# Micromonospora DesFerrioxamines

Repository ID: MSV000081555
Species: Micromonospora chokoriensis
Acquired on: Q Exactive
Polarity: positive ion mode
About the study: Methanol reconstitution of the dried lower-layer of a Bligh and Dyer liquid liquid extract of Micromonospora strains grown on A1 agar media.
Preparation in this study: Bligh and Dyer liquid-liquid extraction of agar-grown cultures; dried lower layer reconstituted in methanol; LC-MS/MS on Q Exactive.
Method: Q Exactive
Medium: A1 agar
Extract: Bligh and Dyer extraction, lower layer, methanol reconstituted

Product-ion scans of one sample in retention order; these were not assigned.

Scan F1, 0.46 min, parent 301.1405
strong (>30%): 301.1409
medium (5-30%): 232.9646 236.9214
weak (<5%): 71.8829 104.8509 113.8670 155.0353 218.9106 236.8784 237.9082 245.0786 250.9749 260.9587 261.1113 263.0725 268.9794 278.9691

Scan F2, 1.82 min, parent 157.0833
strong (>30%): 115.9641 157.0835
medium (5-30%): 56.9651 92.9483 97.9913 110.0713 113.9637 114.9635 114.9677 133.9746
weak (<5%): 72.9371 74.9375 90.9476 91.9481 102.0913 116.0018

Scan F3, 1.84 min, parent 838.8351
strong (>30%): 226.9513 362.9255
medium (5-30%): 90.9766 158.9640 430.9138
weak (<5%): 294.9386

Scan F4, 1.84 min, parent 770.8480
strong (>30%): 226.9513
medium (5-30%): 90.9766 158.9640 362.9255

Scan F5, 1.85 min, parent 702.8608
strong (>30%): 226.9513
medium (5-30%): 90.9766 158.9640 362.9256

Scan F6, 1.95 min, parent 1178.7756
strong (>30%): 226.9513 362.9251 430.9139
medium (5-30%): 90.9765 158.9639 498.9012 566.8878 634.8782

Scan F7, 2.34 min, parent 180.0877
strong (>30%): 180.0879
medium (5-30%): 56.9651 97.9913
weak (<5%): 98.9614 98.9753 110.0348 116.0019 116.9719 116.9859 139.9879

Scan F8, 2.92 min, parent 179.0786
strong (>30%): 179.0790
medium (5-30%): 56.9651 97.9913 116.0019
weak (<5%): 161.0959

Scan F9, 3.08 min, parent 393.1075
strong (>30%): 239.0337 257.0443
medium (5-30%): 84.9597 275.0548
weak (<5%): 102.9703 258.0479

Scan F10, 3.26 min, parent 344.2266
strong (>30%): 321.0421 323.1276 332.1335 335.1121 336.1102
medium (5-30%): 63.9644 70.9531 72.8750 73.0787 83.0775 84.0806 89.9703 90.9334 98.8523 165.0888 175.1036 177.0972 189.2012 198.9159 221.2092 259.0427 259.8533 302.1448 303.0328 312.1102 325.1253 341.3851

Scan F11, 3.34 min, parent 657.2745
strong (>30%): 657.2741
medium (5-30%): 538.2274 539.2286 556.2570 621.2346 638.2618
weak (<5%): 72.8755 113.8695 355.1189 357.0931 363.1829 381.9343 424.1436 425.1518 426.1583 427.1674 438.1510 456.1534 473.1822 488.3255 506.0827 536.8927 556.1746 593.2388 609.2656 622.2371 625.3125 639.2538

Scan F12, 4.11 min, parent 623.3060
strong (>30%): 423.1917 623.3075
medium (5-30%): 323.0914 340.1173 366.1336 394.1646 405.1806 424.1953 425.2077 441.2010 479.2180 550.2546
weak (<5%): 353.1256 406.1632 451.1870 480.2227 507.2112

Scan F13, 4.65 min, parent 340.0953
strong (>30%): 275.0702 299.1097 317.0803 335.0906
medium (5-30%): 276.0749 293.0803 299.0717
weak (<5%): 257.0599

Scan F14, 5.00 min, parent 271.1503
strong (>30%): 165.0883 195.0988
medium (5-30%): 248.1284 257.1336

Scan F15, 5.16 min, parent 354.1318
strong (>30%): 313.1066 331.1171
medium (5-30%): 295.0963 314.1100
weak (<5%): 285.1121

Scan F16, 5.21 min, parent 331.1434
strong (>30%): 285.1119 303.1226 313.1066
medium (5-30%): 249.0919 267.1014 295.0960 314.1102
weak (<5%): 84.9597

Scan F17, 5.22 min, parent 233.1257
strong (>30%): 89.9665 94.0287 191.0589 205.0745 233.1283
medium (5-30%): 50.9500 52.0080 64.0963 70.8772 75.9683 79.1074 145.0469 148.8459 213.0599

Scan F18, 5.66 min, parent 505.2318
strong (>30%): 313.1066 331.1169
medium (5-30%): 295.0964 314.1108
weak (<5%): 285.1117

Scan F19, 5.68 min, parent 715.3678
strong (>30%): 313.1065 331.1169
medium (5-30%): 211.1443 295.0961
weak (<5%): 505.2314

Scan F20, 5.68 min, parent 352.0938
strong (>30%): 285.0893 311.0683 329.0785
medium (5-30%): 267.0789 281.0582 283.0735 301.0841 330.0814
weak (<5%): 312.0710 352.0945

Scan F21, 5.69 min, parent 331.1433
strong (>30%): 285.1122 303.1229 313.1069
medium (5-30%): 267.1017 295.0966 314.1107

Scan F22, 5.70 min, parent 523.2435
strong (>30%): 313.1068 331.1171
medium (5-30%): 295.0963 314.1104 501.2055
weak (<5%): 336.1235 483.1955

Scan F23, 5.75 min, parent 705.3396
strong (>30%): 321.0887 477.2388 513.2154
medium (5-30%): 285.0678 303.0779 322.0922 339.0997 459.2288 495.2055 495.2494

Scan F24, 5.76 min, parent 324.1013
strong (>30%): 283.0740 301.0852
medium (5-30%): 183.1128 302.0886 319.0957 324.0993
weak (<5%): 296.1968

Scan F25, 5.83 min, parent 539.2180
strong (>30%): 329.0804 347.0908
medium (5-30%): 301.0859 319.0959 330.0842

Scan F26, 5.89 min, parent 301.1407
strong (>30%): 301.1408
medium (5-30%): 137.0685 245.0783 261.1234
weak (<5%): 55.9761 56.0552 60.0404 89.9694 113.8684 118.0264 124.1392 282.1234 283.0497 284.1394 299.0483

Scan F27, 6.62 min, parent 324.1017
strong (>30%): 301.0855 319.0959
medium (5-30%): 283.0748 302.0880

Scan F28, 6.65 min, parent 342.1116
strong (>30%): 301.0859 301.1410 319.0962
medium (5-30%): 283.0752 302.0894
weak (<5%): 301.0626

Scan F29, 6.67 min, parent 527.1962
strong (>30%): 301.0859 319.0963
medium (5-30%): 283.0752 302.0892 527.1965

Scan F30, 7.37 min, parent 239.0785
strong (>30%): 239.0793
medium (5-30%): 163.0726 197.1282
weak (<5%): 51.0204 53.9042 65.0232 92.9039 113.8667 154.8543 198.0535 198.9894 202.0500 216.0551
